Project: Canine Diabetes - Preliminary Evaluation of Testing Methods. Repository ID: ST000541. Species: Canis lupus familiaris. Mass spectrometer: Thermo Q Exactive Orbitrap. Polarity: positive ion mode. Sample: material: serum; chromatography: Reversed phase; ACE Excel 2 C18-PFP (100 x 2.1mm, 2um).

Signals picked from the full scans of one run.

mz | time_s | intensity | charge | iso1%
384.1220 | 687 | 2.6e5 | 1 | 20
183.5653 | 688 | 2.8e5 | - | -
163.5538 | 688 | 2.3e5 | - | -
147.0677 | 688 | 1.8e5 | - | -
82.0221 | 688 | 4.6e5 | - | -
89.0081 | 688 | 2.8e5 | - | -
172.1692 | 688 | 3.9e5 | - | -
471.3394 | 688 | 2.1e5 | 2 | 51
424.3259 | 689 | 2.7e5 | 1 | 29
83.5168 | 689 | 1.7e5 | - | -
558.4208 | 689 | 2.8e5 | - | -
449.3263 | 689 | 2.4e5 | - | -
82.0221 | 690 | 5.1e5 | - | -
102.0063 | 690 | 2.5e5 | - | -
89.0081 | 690 | 2.6e5 | - | -
343.2945 | 690 | 3.4e5 | 1 | 25
70.0125 | 691 | 5.1e5 | - | -
251.1269 | 691 | 1.7e5 | - | -
90.5067 | 691 | 1.3e6 | - | -
91.5044 | 691 | 5.2e5 | - | -
279.1583 | 691 | 1.2e6 | 1 | 20
165.0906 | 691 | 7.2e5 | - | -
200.0827 | 691 | 5.0e5 | 2 | 30
89.5066 | 691 | 1.2e6 | - | -
82.0221 | 691 | 5.3e5 | - | -
151.0750 | 691 | 3.3e5 | 1 | 9
83.5168 | 692 | 1.9e5 | - | -
427.3129 | 692 | 2.4e5 | - | -
169.1582 | 693 | 3.4e5 | 1 | 15
70.0124 | 693 | 5.3e5 | - | -
405.3000 | 693 | 2.0e5 | - | -
73.0645 | 694 | 2.1e5 | - | -
99.0137 | 694 | 1.7e5 | - | -
89.0081 | 695 | 2.9e5 | - | -
514.3941 | 695 | 3.0e5 | 1 | 31
145.1220 | 696 | 1.2e6 | 1 | 10
73.0646 | 696 | 9.8e5 | 1 | 6
184.6086 | 696 | 3.2e5 | - | -
91.5044 | 696 | 5.9e5 | - | -
82.0221 | 696 | 4.8e5 | - | -
311.2183 | 696 | 4.7e5 | 1 | 19
164.0954 | 696 | 1.8e5 | 2 | 16
89.5066 | 697 | 1.2e6 | - | -
92.5223 | 697 | 2.3e5 | - | -
544.3863 | 698 | 2.2e5 | - | -
169.1219 | 698 | 2.1e5 | 1 | 7
295.2259 | 698 | 9.0e5 | 1 | 22
226.1269 | 698 | 3.4e5 | - | -
89.0081 | 698 | 2.9e5 | - | -
348.2733 | 698 | 2.0e5 | 1 | 27
83.5168 | 698 | 1.9e5 | - | -
353.2289 | 698 | 1.4e6 | - | -
748.5406 | 698 | 1.9e5 | - | -
213.5999 | 698 | 1.7e5 | - | -
89.0081 | 699 | 3.0e5 | - | -
91.5044 | 699 | 5.7e5 | - | -
140.0679 | 699 | 1.2e6 | 1 | 7
313.2364 | 699 | 7.4e5 | 1 | 19
470.3677 | 699 | 3.2e5 | - | -
354.2324 | 699 | 2.7e5 | - | -
225.1478 | 700 | 1.7e5 | - | -
348.2007 | 700 | 5.2e5 | 1 | 22
353.1561 | 700 | 4.3e5 | 1 | 19
82.0221 | 700 | 4.2e5 | - | -
113.0593 | 700 | 2.5e5 | - | -
704.5149 | 700 | 2.3e5 | - | -
500.3600 | 701 | 3.1e5 | 1 | 24
522.3735 | 701 | 2.6e5 | - | -
89.5066 | 702 | 1.1e6 | - | -
540.3649 | 702 | 4.3e5 | 1 | 31
89.0081 | 702 | 2.8e5 | - | -
500.8620 | 702 | 2.0e5 | - | -
82.0221 | 702 | 4.7e5 | - | -
102.0621 | 703 | 2.3e5 | - | -
89.0081 | 703 | 3.1e5 | - | -
469.8338 | 703 | 1.8e5 | - | -
89.5066 | 704 | 1.1e6 | - | -
70.0125 | 704 | 4.7e5 | - | -
104.1067 | 704 | 2.8e5 | - | -
478.8487 | 704 | 2.3e5 | 2 | 31
560.3335 | 704 | 4.8e5 | 1 | 35
299.6434 | 704 | 2.7e5 | 2 | 34
478.3473 | 706 | 4.4e5 | - | -
660.4882 | 706 | 3.0e5 | 1 | 26
89.0081 | 706 | 2.9e5 | - | -
456.8355 | 706 | 2.5e5 | - | -
447.8206 | 706 | 2.0e5 | - | -
213.1479 | 706 | 1.8e5 | - | -
89.5066 | 707 | 1.2e6 | - | -
89.0081 | 707 | 3.0e5 | - | -
102.0601 | 707 | 2.5e5 | - | -
83.5168 | 707 | 1.7e5 | - | -
456.3339 | 708 | 4.7e5 | - | -
304.1745 | 708 | 7.0e5 | 1 | 15
113.0594 | 708 | 5.5e5 | - | -
70.0124 | 708 | 4.6e5 | - | -
89.0081 | 709 | 3.3e5 | - | -
82.0221 | 709 | 4.4e5 | - | -
595.4202 | 709 | 2.3e5 | - | -
426.3414 | 710 | 2.5e5 | 1 | 23
92.5223 | 710 | 2.3e5 | - | -
434.3208 | 710 | 4.5e5 | - | -
89.0081 | 710 | 3.0e5 | - | -
573.4062 | 710 | 2.8e5 | 2 | 63
102.0062 | 710 | 2.4e5 | - | -
616.4621 | 711 | 3.4e5 | - | -
209.1531 | 711 | 1.9e5 | 1 | 15
70.0124 | 712 | 4.4e5 | - | -
434.8226 | 712 | 2.3e5 | 2 | 35
425.8074 | 712 | 2.3e5 | - | -
436.7985 | 712 | 1.8e5 | - | -
89.5066 | 712 | 1.3e6 | - | -
89.0081 | 712 | 3.1e5 | - | -
99.0138 | 713 | 1.8e5 | - | -
214.0890 | 713 | 3.4e5 | 1 | 11
188.0613 | 713 | 2.3e5 | 2 | 20
542.8809 | 713 | 1.7e5 | 1 | 28
529.3810 | 714 | 4.8e5 | 2 | 53
83.5168 | 714 | 1.8e5 | - | -
482.3677 | 714 | 4.0e5 | 1 | 25
551.3941 | 714 | 3.6e5 | 2 | 56
806.5822 | 714 | 1.8e5 | - | -
412.3075 | 714 | 3.5e5 | 2 | 50
89.5066 | 715 | 1.2e6 | - | -
120.0806 | 715 | 9.3e5 | - | -
112.0754 | 716 | 6.9e5 | - | -
86.0964 | 716 | 6.1e5 | - | -
113.0705 | 716 | 2.6e5 | - | -
102.0073 | 716 | 2.2e5 | - | -
282.2054 | 716 | 1.8e5 | - | -
100.1120 | 716 | 1.8e5 | - | -
89.5066 | 716 | 1.2e6 | - | -
89.0081 | 716 | 3.5e5 | - | -
125.1071 | 716 | 4.7e5 | - | -
122.0963 | 716 | 4.7e5 | - | -
125.0707 | 716 | 4.5e5 | - | -
84.0808 | 716 | 4.5e5 | - | -
80.0494 | 716 | 4.3e5 | - | -
108.0807 | 716 | 3.8e5 | - | -
111.0550 | 716 | 3.6e5 | - | -
572.4357 | 716 | 3.4e5 | - | -
94.0650 | 716 | 3.3e5 | - | -
151.1227 | 716 | 3.2e5 | - | -
84.0444 | 716 | 3.0e5 | - | -
137.1071 | 716 | 2.6e5 | - | -
110.0713 | 716 | 2.4e5 | - | -
72.0808 | 716 | 2.3e5 | - | -
70.0652 | 716 | 2.0e5 | - | -
120.0555 | 716 | 1.8e5 | - | -
403.7943 | 716 | 1.8e5 | - | -
179.1539 | 716 | 1.7e5 | - | -
119.0602 | 717 | 2.7e5 | - | -
164.1430 | 717 | 2.1e5 | - | -
116.1067 | 717 | 1.8e5 | - | -
127.1226 | 717 | 1.8e5 | - | -
83.5168 | 717 | 1.7e5 | - | -
150.1275 | 717 | 2.5e5 | - | -
111.0914 | 717 | 2.1e5 | - | -
70.0124 | 717 | 4.4e5 | - | -
520.8678 | 718 | 1.8e5 | - | -
169.1583 | 718 | 2.4e5 | - | -
762.5559 | 718 | 2.5e5 | - | -
498.8546 | 718 | 2.2e5 | - | -
95.0604 | 719 | 3.0e5 | - | -
646.4542 | 719 | 2.1e5 | - | -
109.0760 | 719 | 6.1e5 | - | -
507.3681 | 719 | 5.8e5 | 2 | 52
123.0914 | 719 | 2.8e5 | - | -
624.4417 | 719 | 2.8e5 | 2 | 61
133.0757 | 719 | 2.2e5 | - | -
102.0061 | 721 | 2.2e5 | - | -
89.0081 | 721 | 3.3e5 | - | -
485.3549 | 722 | 7.1e5 | 2 | 48
602.4279 | 722 | 3.2e5 | - | -
476.8415 | 723 | 2.6e5 | 1 | 23
487.8326 | 723 | 2.3e5 | 2 | 54
602.9298 | 723 | 2.1e5 | 2 | 48
89.0081 | 723 | 3.3e5 | - | -
528.4095 | 724 | 3.4e5 | - | -
102.0610 | 724 | 2.1e5 | - | -
89.5066 | 724 | 1.3e6 | - | -
82.0221 | 724 | 4.0e5 | - | -
185.1531 | 725 | 3.3e5 | 1 | 14
718.5298 | 725 | 3.1e5 | 1 | 27
571.9018 | 725 | 1.7e5 | 2 | 50
89.5066 | 725 | 1.3e6 | - | -
463.3418 | 726 | 5.7e5 | - | -
580.4154 | 726 | 3.7e5 | 2 | 64
454.8285 | 726 | 2.8e5 | - | -
465.8195 | 726 | 2.4e5 | - | -
230.2472 | 726 | 6.9e5 | 1 | 16
89.0081 | 726 | 3.5e5 | - | -
463.8436 | 727 | 2.9e5 | - | -
277.1791 | 727 | 1.0e6 | 1 | 18
262.1430 | 727 | 4.3e5 | - | -
102.0612 | 727 | 2.1e5 | - | -
89.5066 | 727 | 1.2e6 | - | -
89.5066 | 729 | 1.3e6 | - | -
91.5044 | 729 | 7.8e5 | - | -
549.8887 | 729 | 2.0e5 | 1 | 27
